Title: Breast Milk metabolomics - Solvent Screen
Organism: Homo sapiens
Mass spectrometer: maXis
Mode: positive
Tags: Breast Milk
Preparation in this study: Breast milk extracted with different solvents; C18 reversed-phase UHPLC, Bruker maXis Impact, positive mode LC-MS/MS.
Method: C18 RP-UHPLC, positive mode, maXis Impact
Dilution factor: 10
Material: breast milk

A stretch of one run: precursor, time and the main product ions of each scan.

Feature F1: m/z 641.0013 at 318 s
above 50% of base peak	602.0267
10-50%	99.9951, 145.8914, 233.0947, 301.1360, 370.8785, 378.9768, 387.3855, 393.9824, 398.7750, 409.9954, 418.8454, 419.8305, 441.6866, 446.8065, 449.3058, 461.8218, 471.7987, 488.7617, 489.8127, 497.8301, 510.3667, 518.0040, 520.2897, 529.3290, 538.2018, 551.2897, 622.0134

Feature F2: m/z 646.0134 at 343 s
above 50% of base peak	644.0095
10-50%	285.1331, 432.9531, 441.7746, 447.2817, 512.2774, 579.7358
below 10%	133.0855, 135.0812, 219.1517, 290.8968, 299.1697, 337.9153, 341.1570, 344.1817, 352.3801, 364.4259, 368.8564, 412.8584, 418.3291, 439.2713, 463.0019, 478.2891, 550.8980, 584.8973, 588.1565, 644.3579, 646.0132

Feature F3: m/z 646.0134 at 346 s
above 50% of base peak	644.0093
10-50%	263.1372, 313.2180, 348.0945, 375.2191, 457.8239, 478.3283, 489.8042, 490.1342, 498.7845, 502.8282, 523.7053, 544.8076, 552.8361, 570.7726, 646.0191
below 10%	129.1026, 132.9205, 267.9800, 331.9745, 371.3804, 435.1979, 447.8074, 450.8581, 467.8307, 534.7582, 576.1375, 644.3125

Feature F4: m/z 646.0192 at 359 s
above 50% of base peak	644.0087
10-50%	228.1803, 341.2453, 359.1742, 379.9023, 425.8601, 427.4450, 427.8027, 438.4303, 444.0084, 447.8076, 457.4456, 458.8199, 465.7994, 497.9238, 515.7569, 528.7900, 530.8079, 538.1931, 541.0098, 618.7225
below 10%	269.1561, 366.8816, 415.8975, 431.8290, 437.1992, 475.8362, 502.7997

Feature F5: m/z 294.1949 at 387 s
above 50% of base peak	131.0017, 149.0118, 223.0484, 239.1313, 257.1399, 275.1525
10-50%	82.9846, 101.8925, 112.0266, 112.9891, 115.0091, 115.9619, 118.9933, 123.0784, 124.9934, 133.9731, 135.0372, 154.9971, 160.9910, 230.9661, 233.1142, 242.9015, 256.0099, 258.1450, 262.9115, 270.9166, 276.1967, 279.1448

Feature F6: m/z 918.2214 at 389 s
above 50% of base peak	644.0109
10-50%	297.2039, 645.0133
below 10%	97.1336, 297.2645, 298.2069, 301.1396, 644.1109, 646.0053, 820.2768

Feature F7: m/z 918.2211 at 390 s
above 50% of base peak	297.2032, 644.0085
10-50%	298.2030, 645.0143
below 10%	83.0408, 249.8501, 252.0734, 259.0101, 295.2283, 301.1419, 316.1873, 338.1494, 517.5010, 520.2314, 527.2462, 555.6770, 624.7552, 634.8167, 644.1139, 646.0129, 666.7518, 678.1902, 683.3197, 689.8148, 727.0596, 731.0096, 790.0341, 802.5767

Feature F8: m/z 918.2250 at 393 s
above 50% of base peak	297.2028
10-50%	298.2072, 644.0109
below 10%	299.2115, 645.0103

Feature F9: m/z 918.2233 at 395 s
above 50% of base peak	297.2025, 644.0093
10-50%	298.2071
below 10%	226.1160, 293.2477, 295.1593, 295.2226, 299.2070, 300.2263, 301.1472, 301.2018, 454.1692, 527.7894, 560.6314, 586.0759, 595.9875, 602.7131, 611.2296, 644.1177, 645.0117, 648.7347, 651.3099, 658.6815, 696.1464, 721.8321, 754.4285, 805.6456, 810.8930

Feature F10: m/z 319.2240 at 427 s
above 50% of base peak	275.1544
10-50%	130.0068, 131.0379, 141.0203, 149.0484, 150.1040, 152.0268, 163.0151, 174.9149, 187.0705, 195.0108, 214.0993, 216.0466, 217.0529, 235.0624, 239.1322, 253.0729, 257.1398, 261.0432, 271.0848, 275.0186, 276.1539, 277.1623, 277.1987, 279.0509, 293.1633, 297.0693, 319.2213

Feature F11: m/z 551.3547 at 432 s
above 50% of base peak	551.3555
below 10%	127.0375, 277.2101, 283.9011, 289.1129, 301.1439, 301.9060, 307.1545, 317.9678, 322.8782, 334.8567, 341.2177, 354.0764, 355.1807, 360.3544, 362.8151, 372.8723, 376.3812, 382.8491, 387.3663, 390.8719, 407.1912, 417.1755, 442.8451, 465.2528, 485.4018, 509.8061, 524.2926

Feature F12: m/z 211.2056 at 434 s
above 50% of base peak	98.9756, 131.0013
10-50%	82.9839, 83.0625, 92.0493, 95.0874, 112.9911, 116.9831, 119.0194, 120.0809, 131.9322, 133.0107, 149.0117, 150.0681, 167.0237, 170.0974
below 10%	89.0118, 100.9907, 114.0964, 118.0627, 121.0834, 133.9998, 141.0935, 150.0115, 150.1138, 151.0719, 165.0519, 165.0699

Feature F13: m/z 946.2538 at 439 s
above 50% of base peak	325.2350, 644.0104
10-50%	326.2379, 641.4606, 645.0123
below 10%	211.0937, 285.2423, 323.2159, 323.2528, 323.2951, 324.2581, 339.2258, 357.2366, 375.2423, 376.2348, 380.2339, 452.1465, 496.2883, 526.7532, 626.7536, 631.4302, 639.4719, 640.4876, 642.4145, 642.4668, 643.4595, 644.1086, 661.4291

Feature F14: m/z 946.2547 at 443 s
above 50% of base peak	325.2344, 644.0080
10-50%	323.2569, 326.2411, 641.4572
below 10%	111.9262, 151.8333, 155.0739, 158.9721, 169.0031, 188.0316, 217.0149, 327.2295, 330.2131, 333.7045, 345.2340, 357.2357, 375.2436, 378.0914, 454.3556, 552.4997, 639.4850, 640.4893, 642.5680, 645.0107, 645.1000, 648.2139, 908.6234

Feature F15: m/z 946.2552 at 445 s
above 50% of base peak	325.2339
10-50%	326.2357, 644.0076
below 10%	110.9274, 158.9621, 201.7778, 321.2479, 323.2552, 324.9460, 326.3399, 327.1427, 327.2395, 328.2325, 356.8723, 357.2203, 411.2043, 467.3409, 593.3458, 627.5004, 639.3473, 641.4644, 645.0115, 645.0649, 645.2769, 646.0093, 732.2197, 748.7012, 790.8108

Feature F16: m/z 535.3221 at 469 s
above 50% of base peak	535.3228
10-50%	155.0293, 183.0728, 292.9109, 343.2199, 533.3876
below 10%	102.0210, 116.9896, 135.1297, 140.0460, 157.0979, 165.9854, 176.9954, 177.0483, 184.0877, 200.9766, 235.0505, 240.9105, 249.1436, 325.2005, 328.2078, 337.1997, 347.2570, 352.9402, 353.8595, 394.4445, 403.2258, 416.2057

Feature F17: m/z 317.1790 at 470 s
above 50% of base peak	317.1793
10-50%	95.0884, 105.0703, 109.0987, 135.0789, 135.1176, 168.0998, 187.1494, 189.0415, 197.0841, 231.0296, 236.8642, 238.1815, 315.1636
below 10%	92.9536, 105.0415, 108.9618, 110.9734, 123.0343, 124.9901, 143.0005, 171.0343, 173.0690, 217.0822, 229.0759, 245.1100, 291.1580, 301.1465

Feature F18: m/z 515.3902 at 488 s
above 50% of base peak	112.0256, 131.0000, 223.0459, 231.1404, 331.2094, 350.2540, 350.7564
10-50%	99.0206, 109.1018, 125.0523, 149.0108, 214.0914, 224.0441, 239.2356, 295.1904, 296.1975, 313.2031, 314.2082, 314.2713, 332.2169, 351.2489, 351.7464, 369.2256, 387.2359, 391.2310, 405.2454, 406.2479, 513.4926

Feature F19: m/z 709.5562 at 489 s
above 50% of base peak	353.2655, 379.2816
10-50%	351.2510, 354.2690, 380.2855
below 10%	138.1411, 223.0864, 270.8972, 305.2473, 352.2527, 352.2942, 355.2735, 363.7666, 379.1708, 381.2889, 382.2925

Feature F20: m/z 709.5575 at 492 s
above 50% of base peak	353.2651, 379.2811
10-50%	351.2491, 354.2681, 380.2871
below 10%	100.8878, 158.9647, 191.1355, 267.3233, 300.8364, 306.2634, 317.2204, 324.7634, 341.0325, 343.0397, 349.2129, 349.2566, 350.2163, 350.2593, 350.3832, 352.2495, 352.9852, 353.3468, 354.3127, 381.1708, 381.2867, 411.2770, 487.3002

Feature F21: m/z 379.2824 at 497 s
above 50% of base peak	379.2812
10-50%	214.2504, 333.2908, 337.2035
below 10%	81.0690, 101.0694, 113.0583, 116.0389, 129.0280, 168.9668, 174.9915, 180.0069, 182.9942, 184.9801, 185.0142, 203.0247, 205.0720, 213.2391, 231.1050, 244.0845, 248.0621, 284.1822, 339.2188, 343.9603, 353.1490, 366.2228, 367.2507, 377.2077

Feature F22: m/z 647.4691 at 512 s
above 50% of base peak	647.4690
10-50%	90.9749, 162.9112, 184.8873, 216.0643, 235.9565, 242.8459, 271.1197, 277.2253, 301.2157, 304.8386, 315.2266, 335.2594, 336.2586, 340.1189, 356.0354, 356.2005, 375.2290, 376.2693, 400.8503, 420.8213, 493.3479, 499.3709, 516.9042, 518.5551, 644.0095, 644.9774, 645.0101

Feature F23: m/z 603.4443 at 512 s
above 50% of base peak	603.4437
10-50%	301.1432
below 10%	164.0397, 176.0684, 177.1118, 184.8884, 215.0399, 217.0765, 246.2841, 275.1243, 278.2258, 282.2790, 296.1860, 305.2493, 312.0196, 325.2399, 344.1303, 344.2336, 345.2116, 350.2156, 351.2410, 402.7749, 405.2841, 485.1040, 487.2517, 494.3772, 504.0818, 601.8936

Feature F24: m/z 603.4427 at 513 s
above 50% of base peak	603.4434
10-50%	301.1462
below 10%	132.9869, 158.9639, 161.0642, 163.1040, 211.1168, 223.1397, 229.9914, 255.0708, 282.8168, 300.8982, 304.0304, 321.2477, 322.8673, 327.2271, 332.2607, 333.8678, 337.1010, 345.8248, 401.0013, 401.2083, 407.1950, 421.8330, 464.9073, 486.2209, 490.8078, 573.3495

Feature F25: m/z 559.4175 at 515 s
above 50% of base peak	559.4152
10-50%	184.8873, 301.1431
below 10%	156.9460, 158.9721, 191.0282, 197.0534, 224.0344, 229.1150, 240.9220, 244.8448, 257.2088, 257.2534, 262.8761, 281.1345, 296.8740, 301.2086, 302.9568, 315.7455, 325.2039, 352.2197, 353.1530, 373.2023, 392.3194, 393.0638, 500.7398, 522.0826, 557.6043

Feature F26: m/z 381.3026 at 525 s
above 50% of base peak	174.9931, 181.0553, 185.0136, 189.0076, 191.0030, 199.0303
10-50%	116.9851, 131.0009, 132.9973, 140.9935, 143.0013, 144.9989, 145.0189, 153.0174, 155.0189, 156.9803, 158.9993, 167.0121, 167.0398, 169.0342, 170.9987, 181.0343, 181.0398, 199.0045, 201.0244, 205.0232, 213.0444, 253.0809

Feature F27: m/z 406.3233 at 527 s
above 50% of base peak	360.3189, 406.3215
10-50%	361.3235
below 10%	80.9464, 150.0851, 164.1038, 176.1558, 189.0910, 190.9681, 194.0987, 197.9952, 199.0343, 211.0535, 230.1574, 250.9572, 255.0391, 310.2239, 319.2162, 327.2212, 333.0869, 336.1449, 339.2128, 340.2281, 357.2212, 361.1879, 361.2635, 362.3336, 391.3583

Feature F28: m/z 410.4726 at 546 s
above 50% of base peak	410.4714
10-50%	214.2542, 242.2878
below 10%	82.9467, 97.1004, 109.0678, 145.0932, 164.1009, 166.0982, 174.9966, 184.8858, 184.9047, 191.0009, 209.1115, 215.2558, 225.1130, 231.8918, 250.0828, 250.9921, 268.2960, 314.9692, 325.2056, 327.2229, 363.2622, 368.4293, 388.2238, 392.1819, 403.3577

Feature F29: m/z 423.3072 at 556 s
above 50% of base peak	423.3062
10-50%	116.9765, 124.0882, 130.9975, 145.0875, 158.9948, 160.9922, 167.0370, 168.0172, 170.9951, 172.9928, 173.0114, 174.9907, 176.9835, 185.0242, 189.0055, 193.0195, 199.0247, 213.0386, 249.1276, 287.1128, 313.2726, 314.2762, 315.1559, 339.1806, 359.2020, 383.3115, 421.1980

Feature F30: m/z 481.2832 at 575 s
above 50% of base peak	481.2809
10-50%	113.1302, 120.9923, 131.0706, 135.1089, 181.1369, 199.0901, 256.2660, 275.1057, 277.2186, 284.8123, 321.2306, 343.2358, 345.1967, 345.9542, 379.1551, 395.2621, 396.2309, 433.4042, 479.3331
below 10%	162.9010, 165.1618, 229.0879, 243.1309, 277.1789, 315.1947, 386.0294, 443.3010

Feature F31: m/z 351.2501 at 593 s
above 50% of base peak	284.2940
10-50%	83.0897, 97.0654, 100.0767, 102.0909, 116.1075
below 10%	97.0983, 107.0735, 109.0998, 120.0669, 123.0762, 158.1535, 172.1679, 186.1825, 196.8079, 220.8650, 230.1361, 239.0443, 245.1497, 283.2147, 285.3094, 291.2257, 300.7396, 304.1170, 305.1440, 307.1633, 325.8459, 349.3083

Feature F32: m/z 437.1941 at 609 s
above 50% of base peak	437.1917
10-50%	98.9830, 105.0692, 107.0481, 121.0251, 132.9892, 149.0198, 176.1105, 187.0243, 198.9975, 201.0103, 206.1696, 266.1640, 283.9847, 304.1274, 343.2199, 392.1776, 435.2259
below 10%	97.0670, 206.2010, 213.0128, 215.0515, 237.0508, 257.1864, 303.1151, 377.3380, 378.0411, 435.1730

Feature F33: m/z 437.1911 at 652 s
above 50% of base peak	437.1936
10-50%	120.0888, 162.9975, 185.0174, 255.0566, 274.9595, 311.1530, 327.2351, 434.3070
below 10%	137.0569, 174.9912, 184.8870, 186.2234, 235.2548, 251.0424, 254.0878, 267.1023, 287.0280, 298.3625, 304.1831, 313.1513, 325.2157, 344.1820, 362.2550, 377.0564, 393.2139, 411.2084, 435.1971

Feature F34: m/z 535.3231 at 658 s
above 50% of base peak	535.3245
10-50%	162.9949, 343.2240, 381.8074, 489.3131
below 10%	126.0291, 139.0374, 140.0448, 151.0750, 174.9938, 176.0710, 178.9871, 199.0733, 213.0130, 221.1666, 235.0230, 277.0102, 329.1989, 333.1746, 355.9867, 367.1520, 387.0808, 397.7837, 483.0659, 491.4468, 495.8280, 531.1469, 533.4262

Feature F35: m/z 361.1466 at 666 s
above 50% of base peak	361.1471
10-50%	136.0858, 155.0863, 156.9884, 181.0809, 184.9803, 189.0607, 209.1546, 243.2088, 244.0835, 287.0145, 315.1272, 319.1248, 332.1450, 359.2357
below 10%	83.0807, 90.9731, 140.0848, 165.0112, 192.0352, 221.2021, 226.9539, 228.0482, 301.2054, 313.1967, 315.1596, 317.2912, 359.1479

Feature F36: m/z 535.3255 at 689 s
above 50% of base peak	535.3262
10-50%	162.9950, 221.0011, 533.3650
below 10%	111.0405, 155.0334, 158.9597, 175.1491, 199.0594, 202.0405, 211.0361, 215.0633, 233.0070, 271.1084, 287.1628, 303.1509, 307.1476, 327.2258, 355.0423, 374.2440, 385.4011, 467.3024, 469.1176, 471.3505, 477.8132, 485.4458, 533.4815, 533.7019

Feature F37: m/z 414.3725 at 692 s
above 50% of base peak	414.3730
10-50%	299.1934
below 10%	133.0926, 167.0116, 177.1225, 179.0644, 187.1116, 187.1415, 197.0955, 202.1254, 215.1246, 227.0607, 260.1408, 261.1903, 268.1496, 277.0813, 295.1779, 299.1391, 300.1439, 306.2392, 325.2061, 327.2291, 342.2010, 343.2240, 345.1951, 349.1305, 349.4017, 412.5076

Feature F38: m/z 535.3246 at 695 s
above 50% of base peak	535.3259
10-50%	162.9960, 225.1251, 343.2185, 533.3574
below 10%	132.9849, 141.0560, 155.0296, 158.9673, 172.0457, 179.1017, 182.9692, 184.9806, 216.9275, 219.1642, 229.0042, 233.0801, 239.0663, 242.0168, 255.0534, 318.7947, 359.1522, 369.1130, 397.0515, 397.2532, 401.2968, 441.8006, 489.3082

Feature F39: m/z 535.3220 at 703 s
above 50% of base peak	535.3223
10-50%	90.9788, 299.1529, 301.2119, 355.2560
below 10%	98.1059, 155.0320, 162.9961, 184.9778, 200.0591, 206.9870, 233.0709, 241.0465, 255.0616, 267.0570, 271.1101, 273.0551, 275.0553, 283.1716, 284.9708, 315.1550, 325.2191, 341.1170, 371.2124, 400.2141, 431.2596, 451.2217, 533.3176

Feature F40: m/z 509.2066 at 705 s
above 50% of base peak	327.2268
10-50%	162.9966, 184.9798, 233.0770, 236.0087, 239.0263, 250.0955, 263.8798, 272.8542, 273.1842, 303.0092, 305.1410, 306.1036, 313.1622, 325.0431, 325.2077, 328.2323, 373.2316, 374.2316, 375.2486, 376.3469, 391.2419, 393.4862, 408.7816, 439.2410, 466.3450, 507.3227, 507.3769

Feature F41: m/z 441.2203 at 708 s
above 50% of base peak	327.2278
10-50%	102.9811, 158.9624, 199.1045, 204.1484, 213.0133, 240.9418, 242.2907, 252.1368, 259.1640, 325.2136, 326.2450, 328.2278, 328.2696, 338.0257, 351.2884, 352.6757, 373.2289, 395.2075, 438.5014, 439.3270, 439.5042
below 10%	90.9780, 176.0818, 263.0507, 328.3380, 331.3851, 377.1689

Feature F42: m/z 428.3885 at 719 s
above 50% of base peak	428.3892
below 10%	90.9764, 156.1009, 158.9630, 170.9941, 176.9838, 187.0875, 200.8645, 205.0500, 213.1006, 213.8383, 215.0871, 229.0796, 245.1723, 255.0583, 256.9387, 263.0182, 264.0223, 291.2369, 293.2112, 311.1853, 314.2259, 315.1816, 316.0291, 363.1986, 381.1251, 385.8235, 412.3590

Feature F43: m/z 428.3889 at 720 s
above 50% of base peak	428.3890
below 10%	90.9790, 150.0948, 164.0070, 171.0150, 175.0075, 186.9761, 195.0834, 204.9789, 213.9604, 223.0054, 226.9635, 233.0410, 237.9983, 282.0394, 291.1148, 294.9600, 309.0815, 315.1217, 315.1852, 327.2336, 335.1851, 340.1822, 358.1551, 367.1912, 372.7314, 412.3569, 414.3638

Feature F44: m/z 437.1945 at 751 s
above 50% of base peak	437.1931
10-50%	140.0501, 157.9843, 233.0732, 299.1539, 326.2674, 327.2340
below 10%	47.9985, 90.9791, 139.0427, 145.0147, 158.9904, 160.9893, 163.9996, 239.0577, 243.0855, 273.1053, 278.1440, 285.1594, 287.1133, 303.1190, 309.1273, 331.1797, 333.2050, 357.3885, 371.1676, 371.2136, 373.2078

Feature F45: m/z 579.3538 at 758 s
above 50% of base peak	579.3513
10-50%	111.0033, 127.8505, 158.9760, 216.0477, 218.1154, 242.1102, 244.0441, 255.0535, 282.1934, 320.1564, 351.1105, 373.2309, 440.3282, 443.1357, 445.0543, 445.1810, 493.2485
below 10%	151.1270, 162.9931, 315.1998, 327.2302, 340.2817, 349.1986, 401.1904, 427.2702, 441.0960, 515.8947

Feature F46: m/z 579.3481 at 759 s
above 50% of base peak	579.3491
10-50%	90.9753, 120.9863, 181.2341, 232.9836, 277.0312, 327.2268, 353.1247, 355.0811, 391.1290, 576.5457
below 10%	129.0558, 216.0670, 224.2643, 227.0895, 255.0663, 265.1932, 270.1986, 319.1825, 327.2689, 329.0957, 356.9715, 374.1570, 374.2377, 389.1227, 445.0584, 515.0685, 531.2178

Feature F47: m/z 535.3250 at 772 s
above 50% of base peak	535.3286
10-50%	162.9971, 189.0559, 271.1272
below 10%	123.0392, 136.9712, 181.0066, 184.9737, 186.0748, 228.0340, 247.0248, 259.1358, 273.7849, 299.1899, 301.0546, 301.2098, 315.1854, 333.1763, 346.9768, 349.7297, 363.1497, 379.2185, 397.8129, 399.2852, 409.1726, 441.8045, 442.8031, 492.0568

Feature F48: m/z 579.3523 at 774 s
above 50% of base peak	579.3497
10-50%	156.0760, 255.0611, 447.1906, 577.2822
below 10%	184.9781, 206.9931, 213.0077, 227.0832, 235.0084, 241.0840, 253.0533, 278.9465, 305.2456, 309.1723, 315.1886, 327.2260, 338.3477, 347.1839, 348.8823, 362.9903, 368.9836, 373.2337, 374.2295, 410.0775, 511.1593, 576.2442, 576.4160

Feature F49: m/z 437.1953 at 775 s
above 50% of base peak	437.1916
10-50%	162.9142, 163.0016, 167.0324, 230.9880, 271.1695, 294.7380, 321.1609, 325.2084, 327.2246
below 10%	90.9733, 149.0251, 172.0041, 235.0187, 241.0380, 241.1118, 241.2106, 255.0545, 273.0911, 274.0841, 287.1533, 293.1193, 305.1310, 305.2178, 334.1995, 345.0721, 371.2379, 434.1838

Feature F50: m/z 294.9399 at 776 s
above 50% of base peak	115.9647, 117.9602
10-50%	116.9693, 119.9587, 133.9733, 139.9861, 150.9654, 211.9476, 229.9588, 247.9719
below 10%	76.9177, 90.9763, 98.9595, 118.9640, 119.9802, 126.9695, 135.9684, 136.9664, 147.9520, 158.9706, 162.0906, 179.0673, 213.9371, 229.9938, 237.1250, 261.9913, 293.1056, 293.1873

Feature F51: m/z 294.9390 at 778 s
above 50% of base peak	115.9641, 117.9595
10-50%	119.9558, 137.1177, 170.1581, 187.9585, 212.8336, 229.9584, 247.9674, 254.1454
below 10%	66.9591, 90.9756, 107.0882, 109.1012, 119.9040, 120.9664, 142.9749, 147.0780, 148.1261, 148.9596, 158.9653, 184.0276, 195.1416, 211.9534, 213.9516, 237.1249, 279.1888, 293.2057
